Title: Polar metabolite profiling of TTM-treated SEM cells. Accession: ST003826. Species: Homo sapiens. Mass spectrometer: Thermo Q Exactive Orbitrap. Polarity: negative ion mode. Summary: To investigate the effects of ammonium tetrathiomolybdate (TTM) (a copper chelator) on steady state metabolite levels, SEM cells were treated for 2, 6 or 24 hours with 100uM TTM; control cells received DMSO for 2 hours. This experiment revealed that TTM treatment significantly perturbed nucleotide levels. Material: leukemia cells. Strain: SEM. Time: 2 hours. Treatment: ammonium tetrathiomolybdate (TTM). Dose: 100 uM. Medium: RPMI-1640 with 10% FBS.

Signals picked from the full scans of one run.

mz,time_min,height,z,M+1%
213.186,1.58,4.0e5,-,-
207.139,1.58,3.7e5,-,-
423.227,1.58,3.2e5,-,-
218.986,1.58,3.1e5,-,-
221.081,1.58,3.0e5,-,-
761.550,1.58,2.6e5,-,-
311.149,1.58,2.4e5,-,-
277.974,1.58,2.3e5,-,-
365.197,1.58,2.1e5,-,-
265.143,1.60,1.9e6,1,21
378.986,1.60,1.8e6,-,-
274.002,1.60,9.0e5,-,-
239.059,1.60,7.9e5,-,-
154.996,1.60,6.6e5,-,-
297.146,1.60,6.1e5,-,-
122.991,1.60,5.9e5,-,-
223.170,1.60,5.5e5,-,-
223.133,1.60,5.4e5,-,-
716.525,1.60,5.3e5,-,-
87.008,1.60,5.0e5,-,-
305.018,1.60,5.0e5,-,-
318.997,1.60,4.8e5,-,-
285.170,1.60,4.3e5,-,-
301.129,1.60,4.2e5,-,-
874.619,1.60,4.2e5,-,-
416.947,1.60,4.1e5,-,-
271.227,1.60,3.8e5,-,-
285.134,1.60,3.6e5,-,-
423.969,1.60,3.3e5,-,-
500.277,1.60,3.2e5,-,-
283.154,1.62,2.9e6,1,21
299.149,1.62,1.6e6,-,-
393.022,1.62,1.4e6,-,-
309.170,1.62,1.4e6,-,-
317.160,1.62,8.9e5,-,-
212.002,1.62,8.7e5,-,-
123.998,1.62,8.6e5,-,-
269.248,1.62,4.6e5,-,-
239.165,1.62,4.2e5,-,-
349.977,1.62,4.1e5,-,-
